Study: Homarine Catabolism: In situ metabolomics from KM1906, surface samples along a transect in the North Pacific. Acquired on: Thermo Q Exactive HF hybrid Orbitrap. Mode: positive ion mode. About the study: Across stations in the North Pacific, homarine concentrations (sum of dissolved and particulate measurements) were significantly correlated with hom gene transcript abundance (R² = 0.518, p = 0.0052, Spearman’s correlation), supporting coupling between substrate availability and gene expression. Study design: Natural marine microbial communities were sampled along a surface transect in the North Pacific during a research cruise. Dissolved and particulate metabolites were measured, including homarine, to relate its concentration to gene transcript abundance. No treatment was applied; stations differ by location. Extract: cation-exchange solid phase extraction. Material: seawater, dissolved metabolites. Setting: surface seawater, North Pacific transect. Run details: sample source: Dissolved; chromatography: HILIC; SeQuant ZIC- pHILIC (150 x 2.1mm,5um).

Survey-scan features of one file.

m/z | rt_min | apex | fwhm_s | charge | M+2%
156.102 | 18.96 | 1.6e4 | 21 | - | -
113.096 | 18.96 | 1.6e4 | 20 | - | -
335.978 | 18.97 | 2.4e4 | 13 | - | -
149.117 | 18.97 | 1.7e4 | 106 | - | -
300.928 | 18.99 | 2.2e4 | 6 | - | -
390.964 | 19.00 | 2.3e4 | 188 | - | -
475.893 | 19.00 | 2.0e4 | 113 | - | -
383.877 | 19.00 | 1.7e4 | 30 | - | -
180.044 | 19.05 | 8.5e4 | 443 | - | -
105.043 | 19.05 | 3.9e4 | 13 | - | -
125.038 | 19.05 | 2.9e4 | 239 | - | -
274.937 | 19.05 | 1.7e4 | 41 | - | -
96.056 | 19.06 | 8.6e4 | 15 | - | -
120.056 | 19.06 | 7.4e4 | 13 | - | -
159.022 | 19.06 | 6.3e4 | 15 | - | -
127.073 | 19.06 | 4.8e4 | 16 | - | -
277.098 | 19.06 | 4.0e4 | 6 | - | -
97.051 | 19.06 | 3.3e4 | 12 | - | -
135.067 | 19.06 | 2.7e4 | 10 | - | -
321.914 | 19.06 | 2.6e4 | 102 | - | -
213.077 | 19.06 | 2.5e4 | 33 | - | -
105.070 | 19.06 | 2.2e4 | 20 | - | -
110.060 | 19.06 | 2.1e4 | 100 | - | -
211.062 | 19.06 | 1.8e4 | 23 | - | -
95.061 | 19.08 | 9.6e4 | 17 | - | -
97.040 | 19.08 | 8.5e4 | 19 | - | -
85.051 | 19.08 | 7.7e4 | 12 | - | -
69.045 | 19.08 | 4.2e4 | 20 | - | -
113.046 | 19.08 | 4.0e4 | 15 | - | -
123.056 | 19.08 | 3.9e4 | 20 | - | -
199.054 | 19.08 | 3.3e4 | 12 | - | -
107.061 | 19.08 | 2.6e4 | 12 | - | -
108.045 | 19.08 | 2.2e4 | 33 | - | -
148.112 | 19.08 | 2.1e4 | 43 | - | -
86.097 | 19.08 | 2.1e4 | 11 | - | -
178.123 | 19.08 | 1.8e4 | 32 | - | -
109.076 | 19.08 | 1.8e4 | 90 | - | -
108.056 | 19.08 | 1.8e4 | 16 | - | -
195.122 | 19.08 | 1.7e4 | 34 | - | -
164.107 | 19.08 | 1.7e4 | 9 | - | -
